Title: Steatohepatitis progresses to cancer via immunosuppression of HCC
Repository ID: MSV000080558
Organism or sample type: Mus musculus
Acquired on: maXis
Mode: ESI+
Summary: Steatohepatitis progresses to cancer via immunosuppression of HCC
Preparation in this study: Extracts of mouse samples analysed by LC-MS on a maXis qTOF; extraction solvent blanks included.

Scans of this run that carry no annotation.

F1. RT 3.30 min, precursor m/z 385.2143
<pre>
86.094 | 42
120.082 | 22
129.102 | 18
135.078 | 13
146.072 | 14
147.103 | 14
149.094 | 12
155.084 | 11
180.105 | 40
199.100 | 10
200.052 | 19
206.079 | 12
220.129 | 11
227.120 | 11
229.152 | 11
237.161 | 28
242.192 | 10
252.142 | 11
261.105 | 10
283.070 | 10
286.200 | 10
297.078 | 18
301.181 | 11
303.171 | 52
315.156 | 10
322.232 | 10
347.098 | 10
347.175 | 17
365.196 | 16
367.212 | 12
368.170 | 11
370.189 | 14
383.159 | 11
383.211 | 60
383.246 | 30
385.219 | 100
</pre>

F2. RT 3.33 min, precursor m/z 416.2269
<pre>
84.079 | 30
86.095 | 91
110.069 | 20
116.069 | 33
129.101 | 42
137.062 | 70
143.118 | 32
143.135 | 19
148.116 | 22
152.078 | 19
160.089 | 20
171.115 | 57
179.068 | 31
180.106 | 20
182.116 | 25
187.112 | 19
220.128 | 52
221.132 | 20
234.079 | 20
237.162 | 48
250.144 | 85
251.147 | 25
260.118 | 21
267.173 | 58
279.123 | 27
284.199 | 30
285.120 | 33
287.116 | 22
300.170 | 20
318.180 | 22
397.298 | 20
414.146 | 26
414.192 | 60
414.300 | 69
414.686 | 30
416.228 | 100
</pre>

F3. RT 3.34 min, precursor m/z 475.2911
<pre>
86.096 | 21
120.080 | 10
123.078 | 5
124.041 | 5
129.104 | 8
132.103 | 7
148.058 | 5
175.120 | 7
183.116 | 5
185.166 | 10
188.068 | 5
188.107 | 5
201.123 | 10
213.162 | 10
225.168 | 5
227.179 | 6
229.156 | 9
249.127 | 5
258.164 | 5
263.104 | 8
263.140 | 100
264.144 | 8
329.098 | 5
342.212 | 5
358.173 | 5
360.199 | 5
360.229 | 5
460.284 | 6
468.234 | 5
472.266 | 14
472.318 | 5
473.171 | 5
473.222 | 7
473.252 | 9
473.290 | 17
475.293 | 24
</pre>

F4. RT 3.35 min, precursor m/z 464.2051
<pre>
86.095 | 32
110.070 | 10
116.070 | 11
120.045 | 11
120.080 | 35
129.105 | 23
130.064 | 22
143.075 | 15
159.053 | 14
171.115 | 10
184.075 | 11
195.092 | 11
212.150 | 11
213.119 | 11
230.075 | 11
233.057 | 10
263.113 | 10
274.104 | 12
287.099 | 17
309.123 | 11
324.200 | 11
369.197 | 11
373.167 | 10
377.217 | 10
398.208 | 10
410.230 | 11
444.246 | 10
450.220 | 16
460.554 | 14
461.259 | 15
461.288 | 20
462.156 | 13
462.180 | 21
462.235 | 15
462.274 | 34
464.207 | 100
</pre>

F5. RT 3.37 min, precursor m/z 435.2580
<pre>
84.078 | 34
86.095 | 47
116.069 | 84
120.081 | 72
129.100 | 63
132.104 | 28
136.073 | 35
143.114 | 32
146.061 | 27
146.096 | 55
157.103 | 51
162.054 | 32
178.073 | 26
179.134 | 27
192.085 | 28
200.114 | 39
205.094 | 27
229.156 | 35
245.193 | 31
249.089 | 32
259.182 | 56
263.136 | 35
265.159 | 32
270.173 | 29
279.167 | 53
316.079 | 27
318.163 | 27
417.174 | 28
417.218 | 32
417.266 | 45
432.873 | 25
433.207 | 98
433.239 | 100
433.297 | 44
433.749 | 34
435.258 | 99
</pre>

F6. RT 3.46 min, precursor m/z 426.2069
<pre>
86.096 | 5
102.052 | 5
120.083 | 4
126.094 | 6
129.098 | 3
130.071 | 3
131.049 | 10
138.091 | 4
161.097 | 3
169.101 | 4
180.102 | 100
181.108 | 7
183.102 | 3
193.087 | 6
201.123 | 6
202.119 | 3
206.121 | 3
211.181 | 4
213.126 | 4
231.039 | 3
237.163 | 3
260.145 | 4
299.104 | 3
305.188 | 58
306.187 | 12
314.146 | 4
352.144 | 4
385.040 | 7
406.148 | 4
407.249 | 5
409.215 | 4
424.156 | 3
424.194 | 12
424.224 | 9
424.260 | 21
424.694 | 3
</pre>

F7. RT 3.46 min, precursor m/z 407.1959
<pre>
84.081 | 7
86.095 | 18
120.083 | 17
133.064 | 12
137.048 | 9
157.067 | 8
162.091 | 7
166.079 | 9
167.085 | 7
171.082 | 12
175.092 | 8
178.061 | 9
184.076 | 7
193.085 | 17
202.096 | 7
216.167 | 12
219.119 | 7
225.171 | 8
228.127 | 8
242.093 | 8
242.172 | 7
251.150 | 9
285.122 | 8
301.148 | 7
302.182 | 9
343.087 | 7
348.093 | 15
353.049 | 7
363.229 | 7
378.119 | 7
387.075 | 15
388.217 | 14
396.198 | 7
405.207 | 19
405.275 | 11
407.194 | 100
</pre>

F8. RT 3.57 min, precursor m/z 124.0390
<pre>
80.049 | 7
124.039 | 100
</pre>

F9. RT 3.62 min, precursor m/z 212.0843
<pre>
114.064 | 3
121.063 | 6
135.126 | 4
146.056 | 3
148.076 | 5
149.053 | 4
160.070 | 2
161.118 | 2
165.148 | 2
167.092 | 3
167.151 | 3
170.064 | 7
170.094 | 3
174.067 | 3
179.048 | 3
179.152 | 7
187.008 | 4
188.006 | 2
194.016 | 3
195.129 | 4
202.095 | 3
202.119 | 2
203.081 | 6
204.033 | 4
205.019 | 4
206.022 | 2
206.192 | 2
207.032 | 4
208.085 | 3
212.084 | 100
</pre>

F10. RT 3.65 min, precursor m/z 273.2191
<pre>
84.077 | 19
86.094 | 99
87.100 | 9
88.036 | 7
102.076 | 9
115.062 | 10
121.067 | 6
160.134 | 100
161.122 | 7
165.127 | 8
168.075 | 9
173.074 | 7
180.120 | 8
184.084 | 6
190.089 | 9
196.111 | 7
203.058 | 7
207.118 | 10
213.129 | 7
221.117 | 8
227.167 | 7
228.071 | 9
231.087 | 8
232.091 | 12
245.136 | 9
247.173 | 7
249.104 | 20
251.156 | 7
252.132 | 7
252.189 | 11
254.085 | 10
255.125 | 10
258.095 | 7
265.137 | 9
273.220 | 80
</pre>

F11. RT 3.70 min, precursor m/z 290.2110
<pre>
84.040 | 14
84.077 | 13
120.080 | 46
121.100 | 16
125.062 | 13
131.090 | 31
132.088 | 13
143.094 | 23
144.106 | 13
152.089 | 16
153.009 | 14
177.130 | 15
180.040 | 13
190.160 | 19
193.121 | 18
197.134 | 19
210.145 | 19
212.025 | 14
222.103 | 14
225.130 | 14
236.055 | 14
243.069 | 16
243.182 | 16
249.143 | 20
251.791 | 14
255.173 | 17
270.163 | 15
270.246 | 14
271.110 | 17
272.167 | 23
273.186 | 23
279.984 | 19
288.202 | 16
288.229 | 15
288.259 | 18
290.214 | 100
</pre>

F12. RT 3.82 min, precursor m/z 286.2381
<pre>
81.069 | 26
83.083 | 14
107.048 | 61
131.001 | 15
133.066 | 26
135.078 | 23
137.043 | 16
139.072 | 17
144.984 | 14
147.082 | 37
159.082 | 37
167.054 | 15
173.098 | 19
175.089 | 14
176.087 | 17
193.049 | 16
196.100 | 14
211.092 | 16
219.115 | 19
223.005 | 20
225.102 | 15
236.062 | 14
239.120 | 15
239.142 | 15
241.050 | 43
243.150 | 14
249.127 | 18
257.249 | 26
258.080 | 14
259.060 | 15
262.022 | 17
264.080 | 14
267.139 | 100
268.230 | 34
272.123 | 14
277.211 | 19
</pre>

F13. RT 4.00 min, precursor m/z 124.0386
<pre>
80.050 | 13
124.038 | 100
</pre>

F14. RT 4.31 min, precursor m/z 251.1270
<pre>
109.100 | 10
133.082 | 8
157.101 | 12
163.109 | 4
165.104 | 10
173.099 | 10
174.104 | 8
175.110 | 7
175.162 | 8
189.127 | 10
199.119 | 8
205.164 | 10
214.136 | 6
215.027 | 12
220.101 | 7
223.101 | 10
227.177 | 9
230.173 | 7
232.122 | 7
233.100 | 8
234.128 | 4
241.127 | 7
246.176 | 9
251.129 | 100
</pre>

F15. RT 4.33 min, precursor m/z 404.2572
<pre>
90.046 | 19
98.097 | 26
114.065 | 19
130.063 | 20
136.073 | 26
173.096 | 18
181.108 | 23
188.097 | 18
194.118 | 32
221.134 | 24
227.145 | 24
229.130 | 22
233.162 | 19
266.142 | 19
271.198 | 19
273.158 | 28
288.192 | 30
327.114 | 19
342.119 | 19
353.249 | 66
360.159 | 21
361.189 | 20
366.283 | 18
369.245 | 34
371.219 | 33
371.256 | 70
387.257 | 24
389.262 | 19
390.175 | 21
393.215 | 18
397.852 | 25
402.209 | 20
402.241 | 59
402.283 | 20
402.317 | 22
404.261 | 100
</pre>

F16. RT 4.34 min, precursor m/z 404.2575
<pre>
111.081 | 16
125.095 | 18
129.103 | 21
146.094 | 56
155.077 | 17
157.105 | 20
163.080 | 19
166.088 | 18
174.128 | 20
187.146 | 19
191.108 | 23
207.140 | 17
210.821 | 16
213.160 | 27
230.090 | 17
245.089 | 19
245.162 | 30
259.182 | 22
273.159 | 17
283.171 | 18
292.059 | 19
299.166 | 29
305.161 | 17
311.211 | 16
353.245 | 100
369.246 | 32
371.260 | 89
373.651 | 16
384.269 | 18
386.250 | 34
387.256 | 50
389.269 | 71
395.217 | 22
402.244 | 32
402.284 | 43
404.257 | 42
</pre>

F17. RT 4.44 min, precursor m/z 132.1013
<pre>
86.094 | 100
113.962 | 8
132.102 | 67
</pre>

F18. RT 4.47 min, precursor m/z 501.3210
<pre>
86.094 | 100
120.080 | 44
126.087 | 53
130.086 | 46
145.101 | 48
147.118 | 67
159.116 | 78
169.098 | 56
171.119 | 61
173.132 | 58
175.148 | 88
183.118 | 40
187.148 | 45
197.125 | 41
201.126 | 41
207.171 | 43
213.155 | 43
215.138 | 69
219.137 | 45
221.155 | 56
223.145 | 42
231.174 | 48
265.189 | 42
327.179 | 48
371.257 | 64
427.265 | 48
465.305 | 73
483.322 | 83
485.311 | 64
485.346 | 57
498.270 | 45
499.189 | 43
499.260 | 72
499.297 | 82
499.335 | 72
499.752 | 43
</pre>

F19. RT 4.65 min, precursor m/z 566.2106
<pre>
183.123 | 4
233.158 | 4
355.265 | 14
372.263 | 5
373.270 | 8
393.214 | 5
409.205 | 15
411.222 | 13
427.220 | 41
428.221 | 5
429.239 | 8
433.220 | 4
445.226 | 59
446.235 | 17
447.239 | 9
463.237 | 9
464.245 | 4
509.191 | 4
510.781 | 4
525.177 | 14
526.192 | 10
527.198 | 19
528.198 | 9
530.196 | 4
543.124 | 5
543.194 | 100
544.199 | 24
545.204 | 36
546.214 | 12
547.208 | 5
563.255 | 4
563.311 | 4
563.367 | 7
564.210 | 6
564.279 | 4
564.347 | 7
</pre>

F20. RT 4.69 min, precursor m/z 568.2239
<pre>
355.265 | 8
373.277 | 4
393.212 | 24
394.215 | 10
411.222 | 49
412.226 | 15
413.225 | 4
429.235 | 33
430.234 | 6
447.243 | 17
448.243 | 7
465.250 | 9
466.252 | 3
491.174 | 4
493.174 | 3
509.189 | 8
527.199 | 60
528.204 | 19
529.199 | 6
543.188 | 5
545.140 | 3
545.210 | 100
546.212 | 19
547.208 | 9
565.356 | 3
</pre>

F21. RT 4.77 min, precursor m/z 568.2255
<pre>
355.263 | 3
373.272 | 4
393.210 | 13
394.214 | 6
411.220 | 29
412.226 | 8
429.231 | 25
430.237 | 9
447.240 | 20
465.254 | 8
491.179 | 4
509.184 | 9
510.194 | 4
527.198 | 52
528.204 | 10
529.194 | 5
545.210 | 100
546.214 | 20
547.207 | 7
566.385 | 4
</pre>

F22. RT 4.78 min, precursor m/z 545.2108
<pre>
86.094 | 12
147.122 | 12
167.108 | 12
175.866 | 15
191.127 | 13
196.080 | 15
265.212 | 13
267.171 | 16
279.212 | 13
284.695 | 16
355.266 | 51
373.277 | 19
381.100 | 13
386.196 | 13
393.210 | 24
409.200 | 25
411.222 | 38
427.190 | 24
428.196 | 13
429.235 | 15
429.300 | 34
430.232 | 13
447.242 | 36
463.258 | 13
465.240 | 17
472.311 | 14
506.237 | 16
514.622 | 13
526.341 | 13
527.193 | 37
528.202 | 18
542.319 | 30
543.178 | 17
543.296 | 31
543.410 | 12
545.212 | 100
</pre>

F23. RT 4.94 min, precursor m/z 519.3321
<pre>
125.058 | 28
132.076 | 45
138.058 | 36
147.118 | 30
149.096 | 41
166.085 | 28
171.116 | 44
175.150 | 46
184.070 | 37
185.133 | 42
231.141 | 35
269.161 | 28
272.070 | 32
305.181 | 35
310.183 | 33
383.259 | 28
409.206 | 29
436.294 | 44
455.318 | 35
472.319 | 38
481.279 | 33
483.320 | 30
499.259 | 47
499.304 | 80
501.301 | 30
501.327 | 55
502.329 | 55
503.383 | 34
516.315 | 42
516.360 | 45
516.403 | 30
517.206 | 45
517.295 | 95
517.332 | 71
517.386 | 28
519.329 | 100
</pre>

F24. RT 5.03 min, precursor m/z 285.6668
<pre>
83.082 | 10
84.019 | 9
135.118 | 11
137.129 | 9
139.115 | 12
142.059 | 11
152.064 | 8
159.117 | 12
161.086 | 22
163.063 | 8
175.115 | 9
186.094 | 8
191.107 | 15
199.061 | 9
201.124 | 11
206.117 | 21
215.122 | 62
216.121 | 34
219.134 | 14
219.172 | 9
224.125 | 100
233.132 | 97
237.167 | 13
242.134 | 63
243.134 | 10
244.137 | 9
251.143 | 27
254.139 | 10
257.744 | 11
260.107 | 9
260.150 | 64
262.857 | 9
263.134 | 24
269.107 | 10
269.228 | 10
272.158 | 31
</pre>

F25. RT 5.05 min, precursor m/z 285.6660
<pre>
81.067 | 24
131.082 | 14
135.103 | 9
147.122 | 11
160.120 | 10
161.129 | 23
162.084 | 11
163.072 | 14
172.081 | 14
183.096 | 9
185.046 | 9
185.091 | 16
188.094 | 15
192.095 | 11
196.952 | 10
211.135 | 14
215.120 | 56
224.126 | 100
226.122 | 13
231.211 | 12
233.131 | 73
236.137 | 12
242.137 | 35
245.142 | 15
251.142 | 69
254.148 | 18
258.177 | 12
260.146 | 97
263.149 | 34
269.155 | 13
272.156 | 77
276.150 | 9
283.161 | 12
</pre>

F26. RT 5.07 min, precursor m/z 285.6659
<pre>
81.071 | 13
119.085 | 14
123.040 | 9
141.023 | 9
146.107 | 10
147.118 | 10
148.123 | 8
173.129 | 11
175.082 | 9
181.095 | 13
182.104 | 9
191.095 | 8
197.107 | 19
204.106 | 9
206.117 | 34
215.075 | 9
215.123 | 43
215.851 | 9
221.068 | 8
224.127 | 100
225.132 | 11
225.163 | 8
233.131 | 66
234.130 | 10
241.080 | 8
242.138 | 48
251.141 | 72
253.109 | 8
260.149 | 80
261.148 | 15
263.098 | 8
263.153 | 12
272.157 | 34
274.163 | 12
</pre>

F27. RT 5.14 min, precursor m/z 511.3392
<pre>
99.039 | 7
118.088 | 11
120.082 | 9
155.092 | 8
177.131 | 11
191.106 | 7
225.167 | 8
237.163 | 7
293.145 | 9
305.159 | 8
344.259 | 8
432.282 | 10
439.298 | 21
441.324 | 9
443.329 | 9
444.332 | 12
456.352 | 9
457.298 | 21
458.307 | 8
463.204 | 10
464.271 | 8
465.255 | 8
466.291 | 9
468.769 | 8
472.366 | 8
473.323 | 7
484.252 | 8
490.329 | 8
493.312 | 11
495.300 | 8
496.309 | 8
497.358 | 9
508.295 | 24
509.275 | 24
509.329 | 23
511.339 | 100
</pre>

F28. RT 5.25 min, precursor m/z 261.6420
<pre>
81.068 | 16
84.075 | 11
104.062 | 9
105.071 | 14
107.083 | 11
109.097 | 9
131.082 | 12
137.070 | 9
144.090 | 12
151.045 | 11
171.086 | 11
171.113 | 11
185.034 | 9
189.147 | 10
193.036 | 10
196.095 | 11
199.063 | 13
200.104 | 11
204.021 | 10
207.103 | 10
209.122 | 9
214.118 | 11
216.055 | 9
221.071 | 9
223.121 | 38
232.126 | 78
232.180 | 13
239.093 | 9
241.129 | 100
241.247 | 13
245.082 | 9
250.134 | 58
251.143 | 10
259.137 | 18
</pre>

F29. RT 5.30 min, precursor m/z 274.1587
<pre>
109.102 | 22
113.959 | 25
131.975 | 37
134.105 | 22
135.091 | 23
151.147 | 22
153.133 | 40
163.116 | 26
178.083 | 23
181.126 | 25
191.104 | 51
195.137 | 33
199.092 | 22
202.093 | 25
204.118 | 42
206.117 | 26
209.120 | 57
211.137 | 28
214.091 | 22
215.122 | 47
221.162 | 21
224.133 | 63
227.128 | 100
242.144 | 44
244.125 | 25
245.138 | 36
255.160 | 52
259.178 | 25
260.163 | 59
262.881 | 25
262.907 | 25
263.101 | 35
263.154 | 85
265.927 | 23
272.164 | 58
272.205 | 47
</pre>

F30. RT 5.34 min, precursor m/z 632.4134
<pre>
136.079 | 7
152.055 | 4
159.120 | 5
254.033 | 4
255.182 | 5
296.120 | 6
355.267 | 7
356.269 | 9
391.289 | 7
393.216 | 6
410.259 | 7
411.217 | 9
411.265 | 5
426.151 | 4
426.257 | 5
427.256 | 5
429.231 | 8
432.191 | 12
433.196 | 7
446.285 | 5
447.243 | 49
448.244 | 5
460.184 | 6
465.256 | 8
492.214 | 9
542.817 | 5
558.803 | 5
606.902 | 4
612.352 | 10
614.894 | 6
629.303 | 6
629.376 | 4
629.413 | 7
630.318 | 7
630.379 | 12
632.411 | 100
</pre>

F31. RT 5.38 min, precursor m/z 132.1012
<pre>
86.094 | 100
87.098 | 10
97.014 | 3
122.013 | 4
132.101 | 74
</pre>

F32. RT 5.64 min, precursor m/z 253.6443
<pre>
105.070 | 19
109.050 | 21
123.112 | 23
126.051 | 22
151.053 | 37
159.111 | 19
173.074 | 24
179.074 | 23
183.102 | 30
186.161 | 17
187.082 | 35
190.158 | 18
194.773 | 32
198.088 | 30
199.022 | 33
199.148 | 52
201.066 | 22
201.167 | 26
203.110 | 32
210.162 | 18
215.112 | 24
217.071 | 20
224.130 | 68
225.125 | 30
227.061 | 19
228.992 | 23
231.099 | 16
231.137 | 29
232.087 | 47
233.137 | 34
234.131 | 26
241.128 | 52
242.138 | 100
</pre>

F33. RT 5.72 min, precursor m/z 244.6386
<pre>
81.069 | 11
105.069 | 5
107.085 | 3
145.102 | 12
147.119 | 5
160.064 | 5
165.092 | 4
170.083 | 4
185.105 | 4
197.051 | 3
197.104 | 5
199.138 | 3
203.058 | 6
206.116 | 9
211.127 | 3
215.033 | 3
215.120 | 17
221.074 | 4
224.125 | 42
225.134 | 7
233.130 | 80
235.120 | 3
239.188 | 4
242.136 | 100
</pre>

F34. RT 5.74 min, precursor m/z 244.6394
<pre>
107.089 | 3
128.066 | 3
136.051 | 3
145.102 | 6
153.117 | 4
159.117 | 5
160.060 | 3
169.067 | 5
169.103 | 4
175.033 | 4
176.161 | 6
178.076 | 4
181.055 | 5
183.084 | 4
192.112 | 3
199.123 | 4
201.106 | 3
206.113 | 9
215.122 | 4
224.126 | 38
225.135 | 6
232.060 | 4
233.132 | 75
235.126 | 3
241.092 | 8
242.136 | 100
243.135 | 4
</pre>

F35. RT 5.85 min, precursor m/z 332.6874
<pre>
75.026 | 15
81.041 | 11
109.106 | 11
121.104 | 24
133.100 | 24
143.000 | 11
157.090 | 11
160.119 | 11
175.147 | 12
201.169 | 16
205.128 | 12
228.770 | 15
247.141 | 20
249.143 | 12
253.137 | 16
256.146 | 12
257.146 | 10
262.143 | 37
271.149 | 100
277.212 | 15
280.125 | 12
280.154 | 26
281.161 | 14
282.249 | 14
282.806 | 11
284.258 | 17
305.147 | 13
309.673 | 32
310.170 | 14
310.678 | 13
315.015 | 11
320.181 | 14
321.195 | 26
321.685 | 12
331.090 | 11
331.169 | 24
</pre>

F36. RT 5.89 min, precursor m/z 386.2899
<pre>
102.038 | 9
109.099 | 25
145.052 | 15
161.091 | 10
163.109 | 16
165.066 | 9
173.096 | 14
178.063 | 9
181.120 | 16
185.177 | 9
188.092 | 10
195.114 | 9
201.127 | 12
207.114 | 10
215.094 | 10
215.143 | 9
221.137 | 10
224.104 | 10
242.114 | 10
251.182 | 10
255.207 | 10
260.209 | 9
267.132 | 12
293.198 | 11
297.156 | 12
306.828 | 10
311.206 | 12
351.231 | 11
352.137 | 10
352.318 | 10
362.326 | 10
369.246 | 28
370.254 | 12
384.182 | 16
384.257 | 13
386.294 | 100
</pre>

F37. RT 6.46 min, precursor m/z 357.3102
<pre>
81.069 | 7
84.078 | 38
85.027 | 10
109.097 | 9
128.059 | 6
130.085 | 16
136.087 | 6
147.100 | 7
147.118 | 10
157.098 | 8
184.110 | 9
190.989 | 9
210.114 | 6
227.154 | 7
235.178 | 10
236.118 | 7
245.153 | 6
245.226 | 9
255.079 | 9
265.256 | 9
273.123 | 7
275.134 | 10
294.194 | 8
294.290 | 10
303.235 | 7
315.696 | 6
323.245 | 8
337.713 | 7
341.262 | 12
346.696 | 6
347.758 | 6
349.862 | 6
355.184 | 6
355.270 | 19
355.381 | 6
357.311 | 100
</pre>

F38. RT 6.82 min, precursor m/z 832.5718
<pre>
299.260 | 100
300.263 | 21
437.197 | 3
440.279 | 55
441.282 | 12
</pre>

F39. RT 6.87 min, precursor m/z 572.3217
<pre>
84.082 | 6
95.084 | 4
114.052 | 4
122.059 | 18
140.070 | 17
158.081 | 32
159.083 | 4
160.087 | 5
176.094 | 28
220.036 | 11
272.202 | 3
294.077 | 10
299.259 | 100
300.256 | 6
301.279 | 3
311.260 | 6
408.213 | 4
408.239 | 3
439.221 | 3
491.371 | 4
500.273 | 8
501.304 | 5
518.231 | 4
518.288 | 46
519.269 | 4
519.307 | 3
536.304 | 12
537.301 | 3
542.327 | 4
554.310 | 4
569.279 | 27
569.434 | 5
570.285 | 11
570.361 | 9
572.320 | 65
</pre>

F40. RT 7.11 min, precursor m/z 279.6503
<pre>
86.094 | 19
104.104 | 23
112.987 | 8
118.920 | 11
124.999 | 49
131.000 | 13
136.932 | 21
147.120 | 8
154.941 | 9
158.044 | 11
162.950 | 29
166.064 | 11
172.956 | 28
177.124 | 8
181.026 | 27
184.074 | 96
192.964 | 8
198.968 | 22
210.968 | 19
228.982 | 16
239.100 | 8
240.102 | 100
249.129 | 10
254.996 | 10
257.106 | 9
261.138 | 8
267.162 | 10
271.146 | 9
</pre>
